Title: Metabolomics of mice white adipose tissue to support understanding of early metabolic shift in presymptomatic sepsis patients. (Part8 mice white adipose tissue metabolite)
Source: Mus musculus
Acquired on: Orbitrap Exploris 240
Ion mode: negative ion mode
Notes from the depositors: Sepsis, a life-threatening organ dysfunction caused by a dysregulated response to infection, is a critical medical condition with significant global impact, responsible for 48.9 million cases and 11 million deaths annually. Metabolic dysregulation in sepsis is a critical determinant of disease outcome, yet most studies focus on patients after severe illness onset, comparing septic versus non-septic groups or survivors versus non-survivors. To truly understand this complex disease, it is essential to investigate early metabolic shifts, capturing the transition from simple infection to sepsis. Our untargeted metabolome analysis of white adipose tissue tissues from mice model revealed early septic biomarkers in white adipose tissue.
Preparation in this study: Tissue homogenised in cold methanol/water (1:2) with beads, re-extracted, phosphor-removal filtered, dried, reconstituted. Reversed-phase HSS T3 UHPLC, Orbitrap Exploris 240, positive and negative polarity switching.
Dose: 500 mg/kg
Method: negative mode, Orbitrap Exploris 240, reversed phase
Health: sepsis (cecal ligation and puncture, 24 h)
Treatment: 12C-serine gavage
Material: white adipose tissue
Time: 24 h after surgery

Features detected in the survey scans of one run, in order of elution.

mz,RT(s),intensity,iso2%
171.012,366,1.3e5,-
274.960,366,3.0e4,-
133.907,367,1.2e5,-
119.908,367,1.1e5,-
212.002,367,8.1e4,-
101.934,367,5.9e4,-
130.937,367,4.1e4,-
115.921,367,3.8e4,-
228.908,367,3.0e4,-
336.019,368,2.8e4,-
218.869,368,2.9e4,-
199.887,370,6.3e4,-
252.830,370,4.2e4,-
265.877,370,3.7e4,-
262.858,370,3.3e4,-
285.909,370,5.0e4,-
212.882,370,4.9e4,-
174.865,370,4.4e4,-
214.880,370,4.1e4,-
486.786,370,3.0e4,-
318.798,371,6.8e4,-
174.829,371,5.5e4,-
243.033,372,3.9e4,-
117.056,372,3.7e4,-
191.855,373,2.9e4,-
252.881,373,2.7e4,-
129.056,374,5.0e4,-
230.874,374,3.1e4,-
261.864,374,2.9e4,-
166.833,374,2.6e4,-
178.865,374,2.7e4,-
172.830,375,1.1e5,-
238.858,375,1.1e5,-
340.836,376,3.9e4,-
195.913,377,2.6e4,-
311.943,378,8.1e4,-
285.853,378,4.9e4,-
293.885,379,1.2e5,-
303.913,379,8.8e4,-
301.914,379,8.7e4,-
210.879,379,3.9e4,-
159.860,379,2.6e4,-
291.884,379,3.9e4,-
104.929,380,2.7e4,-
121.029,381,3.6e4,-
240.855,382,7.6e4,-
141.868,382,7.0e4,-
165.019,382,6.3e4,-
143.865,382,4.8e4,-
222.985,382,3.5e4,-
134.875,383,4.2e4,-
306.773,383,2.7e4,-
248.849,384,3.5e4,-
173.876,384,3.3e4,-
295.881,385,3.9e4,-
269.838,385,2.9e4,-
477.779,386,2.6e4,-
186.853,387,2.7e4,-
119.908,388,8.4e4,-
186.904,388,2.6e4,-
267.848,388,5.3e4,-
195.837,388,2.9e4,-
280.825,388,2.6e4,-
168.836,389,1.2e5,-
213.964,389,7.8e4,-
269.975,389,7.0e4,-
305.952,389,2.8e4,-
136.872,390,5.5e4,-
130.875,390,4.4e4,-
242.852,391,5.8e4,-
271.166,391,4.5e4,-
257.049,392,6.0e4,-
330.827,392,3.0e4,-
240.872,393,7.6e4,-
242.887,393,7.5e4,-
193.857,393,5.4e4,-
271.874,393,3.9e4,-
195.855,393,3.4e4,-
126.874,394,3.9e4,-
134.895,394,3.4e4,-
121.905,394,3.4e4,-
271.835,394,2.9e4,-
99.926,394,2.7e4,-
230.843,395,1.1e5,-
184.856,395,4.4e4,-
168.875,395,3.7e4,-
159.878,395,3.3e4,-
191.860,397,5.9e4,-
275.918,397,2.6e4,-
279.905,397,1.2e5,-
119.908,397,1.1e5,-
133.907,397,1.1e5,-
213.873,397,9.9e4,-
283.856,397,8.4e4,-
185.875,397,8.0e4,-
122.894,397,6.6e4,-
142.914,397,6.2e4,-
101.934,397,5.4e4,-
269.877,397,5.3e4,-
219.951,397,4.8e4,-
281.902,397,4.5e4,-
195.904,397,4.0e4,-
303.926,397,4.0e4,-
228.908,397,3.8e4,-
165.894,397,2.8e4,-
159.066,400,5.1e4,-
299.825,400,3.0e4,-
297.827,401,8.4e4,-
154.974,401,4.0e4,-
158.847,402,3.8e4,-
294.880,402,3.7e4,-
176.906,402,3.6e4,-
466.748,402,2.7e4,-
210.867,402,7.4e4,-
210.884,403,5.2e4,-
193.839,403,5.2e4,-
187.842,403,4.4e4,-
124.886,403,2.7e4,-
191.843,404,4.4e4,-
608.735,404,2.6e4,-
121.029,405,1.1e5,-
223.901,406,9.9e4,-
279.866,406,3.9e4,-
98.939,406,3.5e4,-
207.012,406,5.2e4,-
180.879,406,3.7e4,-
204.897,408,4.9e4,-
168.989,408,4.2e4,-
302.822,408,2.7e4,-
253.965,408,2.6e4,-
218.817,408,2.6e4,-
302.874,410,2.7e4,-
271.065,410,5.9e4,-
136.984,410,3.4e4,-
180.862,410,2.7e4,-
377.041,411,5.6e4,-
367.013,411,5.3e4,-
331.036,411,5.0e4,-
179.903,411,3.5e4,-
216.870,411,3.2e4,-
235.858,412,1.0e5,-
236.979,412,9.3e4,-
356.984,412,3.3e4,-
302.913,412,2.8e4,-
159.869,412,6.2e4,-
301.914,412,6.0e4,-
311.943,412,4.7e4,-
394.904,412,4.6e4,-
222.950,412,4.2e4,-
219.951,412,4.1e4,-
176.909,412,3.0e4,-
289.934,413,8.2e4,-
375.843,413,6.8e4,-
417.852,413,2.9e4,-
245.887,414,9.3e4,-
222.902,414,3.0e4,-
606.735,414,3.0e4,-
243.135,414,5.8e4,-
209.923,414,3.6e4,-
176.979,414,3.2e4,-
289.141,415,1.1e5,-
357.127,415,6.0e4,-
131.071,415,4.4e4,-
152.978,415,4.1e4,-
316.801,416,1.2e5,-
270.971,416,5.7e4,-
155.897,416,5.7e4,-
524.775,416,4.2e4,-
227.902,416,3.2e4,-
261.865,416,3.0e4,-
206.855,416,5.2e4,-
181.853,416,3.3e4,-
128.871,416,3.2e4,-
250.884,417,5.4e4,-
94.917,418,3.3e4,-
256.868,419,4.3e4,-
168.876,419,3.3e4,-
289.895,420,4.3e4,-
261.901,420,2.9e4,-
171.066,420,8.8e4,-
219.951,420,4.3e4,-
505.801,420,3.0e4,-
297.926,420,2.6e4,-
159.897,421,8.0e4,-
226.892,421,6.9e4,-
121.905,421,3.7e4,-
157.863,421,3.0e4,-
271.874,421,2.7e4,-
180.989,422,1.1e5,-
214.867,422,7.1e4,-
163.897,422,7.0e4,-
165.933,422,3.3e4,-
137.024,422,3.0e4,-
216.864,422,4.2e4,-
102.957,422,3.7e4,-
88.933,422,3.0e4,-
222.902,422,2.6e4,-
243.124,423,4.3e4,-
274.112,423,3.1e4,-
334.036,424,5.8e4,-
